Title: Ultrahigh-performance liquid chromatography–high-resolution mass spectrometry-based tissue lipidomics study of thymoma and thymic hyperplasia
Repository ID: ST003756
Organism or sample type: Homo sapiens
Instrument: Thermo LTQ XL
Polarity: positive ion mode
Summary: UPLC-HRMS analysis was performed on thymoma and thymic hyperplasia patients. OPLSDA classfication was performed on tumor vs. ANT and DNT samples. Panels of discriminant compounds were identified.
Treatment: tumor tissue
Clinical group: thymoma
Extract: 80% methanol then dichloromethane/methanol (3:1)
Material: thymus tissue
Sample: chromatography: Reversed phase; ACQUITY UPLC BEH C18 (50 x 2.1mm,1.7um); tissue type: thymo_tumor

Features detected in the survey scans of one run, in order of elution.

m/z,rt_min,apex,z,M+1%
454.155,0.61,1.8e4,-,-
228.196,0.61,1.5e4,-,-
189.096,0.61,1.3e4,-,-
318.310,0.61,9.9e3,-,-
870.373,0.63,4.1e4,1,34
660.443,0.63,3.7e4,1,38
818.405,0.63,2.9e4,1,65
406.350,0.63,2.5e4,-,-
274.349,0.63,1.8e4,-,-
770.455,0.63,1.6e4,-,-
274.200,0.63,1.5e4,-,-
794.833,0.63,1.4e4,-,-
274.364,0.63,1.3e4,-,-
400.280,0.63,1.3e4,-,-
530.271,0.63,1.2e4,-,-
134.044,0.63,1.2e4,-,-
384.307,0.63,1.1e4,-,-
196.905,0.63,7.9e3,-,-
576.313,0.63,7.8e3,-,-
710.456,0.64,3.8e4,1,37
433.251,0.64,2.6e4,-,-
273.493,0.64,2.6e4,-,-
108.060,0.64,1.9e4,-,-
726.430,0.64,1.3e4,-,-
198.705,0.64,1.2e4,-,-
851.394,0.66,1.7e4,-,-
156.076,0.66,1.7e4,-,-
198.702,0.66,1.2e4,-,-
617.973,0.66,1.1e4,-,-
135.078,0.66,1.1e4,-,-
456.173,0.66,1.1e4,-,-
504.294,0.66,8.7e3,-,-
275.283,0.67,7.0e4,-,-
432.213,0.67,2.9e4,-,-
244.263,0.67,2.6e4,-,-
555.522,0.67,1.8e4,-,-
437.174,0.67,1.7e4,-,-
432.190,0.67,1.6e4,-,-
546.303,0.67,9.7e3,-,-
196.745,0.67,7.9e3,-,-
275.598,0.67,7.4e3,-,-
274.290,0.69,7.8e4,1,24
200.237,0.69,3.4e4,-,-
540.303,0.69,2.8e4,-,-
198.708,0.69,2.1e4,-,-
214.252,0.69,1.1e4,-,-
115.068,0.69,9.9e3,-,-
250.956,0.69,8.5e3,-,-
503.309,0.70,9.3e4,1,24
170.066,0.70,6.9e4,-,-
316.284,0.70,5.6e4,1,17
415.202,0.70,2.4e4,-,-
151.035,0.70,1.8e4,-,-
246.152,0.70,1.3e4,-,-
186.221,0.70,1.3e4,-,-
460.244,0.70,1.2e4,-,-
474.281,0.70,1.2e4,-,-
483.246,0.70,1.1e4,-,-
103.130,0.70,1.0e4,-,-
167.012,0.70,9.2e3,-,-
529.324,0.70,7.8e3,-,-
460.281,0.72,3.9e4,-,-
288.289,0.72,3.6e4,-,-
278.247,0.72,1.2e4,-,-
174.160,0.73,3.7e4,-,-
177.033,0.73,3.6e4,-,-
220.112,0.73,1.9e4,-,-
117.138,0.73,1.7e4,-,-
294.206,0.73,1.5e4,-,-
125.107,0.73,8.8e3,-,-
294.242,0.73,8.4e3,-,-
175.001,0.75,6.3e4,-,-
237.091,0.75,6.2e4,-,-
130.158,0.75,4.7e4,-,-
111.091,0.75,2.8e4,-,-
115.122,0.75,2.6e4,-,-
716.506,0.75,1.4e4,-,-
306.263,0.75,1.3e4,-,-
322.237,0.75,1.1e4,-,-
280.247,0.75,1.1e4,-,-
139.122,0.75,1.1e4,-,-
619.160,0.75,9.1e3,-,-
182.080,0.75,7.5e3,-,-
638.327,0.76,8.4e4,1,26
113.107,0.76,5.9e4,-,-
275.211,0.76,3.7e4,-,-
114.065,0.76,2.4e4,-,-
314.341,0.76,2.0e4,-,-
442.257,0.76,1.8e4,-,-
620.433,0.76,1.5e4,-,-
570.279,0.76,1.4e4,-,-
522.255,0.76,1.0e4,-,-
397.200,0.76,8.3e3,-,-
258.279,0.78,7.2e4,-,-
532.382,0.78,6.2e4,-,-
280.263,0.78,6.0e4,-,-
334.214,0.78,3.7e4,-,-
317.114,0.78,3.2e4,-,-
298.274,0.78,3.0e4,-,-
546.279,0.78,2.8e4,-,-
576.407,0.78,2.8e4,1,28
182.103,0.78,2.2e4,-,-
336.229,0.78,2.2e4,-,-
492.305,0.78,1.9e4,1,46
286.273,0.78,1.4e4,-,-
621.301,0.78,1.0e4,-,-
678.209,0.78,8.6e3,-,-
358.366,0.78,8.0e3,-,-
476.276,0.79,8.0e4,1,16
548.273,0.79,8.0e4,-,-
566.319,0.79,6.2e4,-,-
509.285,0.79,5.8e4,1,28
544.368,0.79,2.6e4,-,-
553.310,0.79,2.5e4,-,-
372.309,0.79,2.1e4,-,-
428.336,0.79,1.8e4,-,-
472.361,0.79,1.7e4,-,-
398.325,0.79,1.5e4,-,-
390.109,0.79,1.5e4,-,-
596.253,0.79,1.2e4,-,-
391.107,0.79,9.8e3,-,-
597.336,0.79,9.7e3,-,-
572.295,0.79,9.3e3,-,-
440.356,0.79,9.0e3,-,-
528.408,0.79,7.2e3,-,-
465.260,0.81,8.7e4,1,17
406.137,0.81,4.4e4,-,-
1001.559,0.81,1.5e4,1,71
416.336,0.81,1.5e4,-,-
131.574,0.81,1.1e4,-,-
958.541,0.81,8.3e3,-,-
532.277,0.81,7.7e3,-,-
356.279,0.83,6.8e4,1,20
1087.666,0.83,5.5e4,1,70
114.177,0.83,4.4e4,-,-
421.233,0.83,3.6e4,-,-
545.322,0.83,3.3e4,-,-
527.308,0.83,2.4e4,-,-
136.086,0.83,1.9e4,-,-
116.182,0.83,1.7e4,-,-
1026.560,0.83,1.5e4,-,-
130.672,0.83,1.4e4,-,-
452.276,0.84,8.8e4,1,20
503.278,0.84,6.9e4,-,-
995.605,0.84,4.3e4,1,41
361.273,0.84,3.1e4,-,-
198.710,0.84,2.9e4,-,-
794.833,0.84,1.9e4,-,-
442.351,0.84,1.8e4,-,-
678.475,0.84,1.6e4,-,-
611.353,0.84,1.6e4,-,-
1041.528,0.84,1.4e4,-,-
722.502,0.84,1.4e4,-,-
288.199,0.84,1.3e4,-,-
484.276,0.84,1.1e4,-,-
618.000,0.84,9.7e3,-,-
559.296,0.84,9.4e3,-,-
502.620,0.84,8.4e3,-,-
1071.636,0.85,8.0e4,1,61
125.574,0.85,4.7e4,-,-
196.828,0.85,4.6e4,-,-
1063.669,0.85,4.1e4,1,67
528.321,0.85,3.7e4,1,56
572.253,0.85,3.2e4,1,46
503.322,0.85,2.9e4,-,-
503.257,0.85,2.5e4,-,-
546.394,0.85,2.4e4,1,37
590.423,0.85,2.3e4,-,-
634.449,0.85,2.2e4,-,-
567.328,0.85,1.9e4,-,-
125.825,0.85,1.6e4,-,-
503.602,0.85,1.3e4,-,-
196.749,0.85,1.1e4,-,-
196.909,0.85,9.7e3,-,-
1142.268,0.85,9.2e3,-,-
398.231,0.85,9.0e3,-,-
392.286,0.85,8.4e3,-,-
361.239,0.85,8.2e3,-,-
499.039,0.85,7.4e3,-,-
114.401,0.87,4.6e4,-,-
283.741,0.87,3.8e4,-,-
298.346,0.87,2.7e4,-,-
531.314,0.87,2.4e4,-,-
284.331,0.87,2.3e4,-,-
484.282,0.87,2.1e4,-,-
429.160,0.87,1.9e4,-,-
424.340,0.87,1.7e4,-,-
953.562,0.87,1.7e4,-,-
418.387,0.87,1.5e4,-,-
198.718,0.87,1.3e4,-,-
485.281,0.87,1.3e4,-,-
776.570,0.87,1.2e4,-,-
342.372,0.87,1.2e4,-,-
516.307,0.87,1.1e4,-,-
544.262,0.87,1.1e4,-,-
361.255,0.87,9.8e3,-,-
468.366,0.87,7.5e3,-,-
198.697,0.87,7.2e3,-,-
482.323,0.88,8.6e4,1,19
1025.580,0.88,5.0e4,-,-
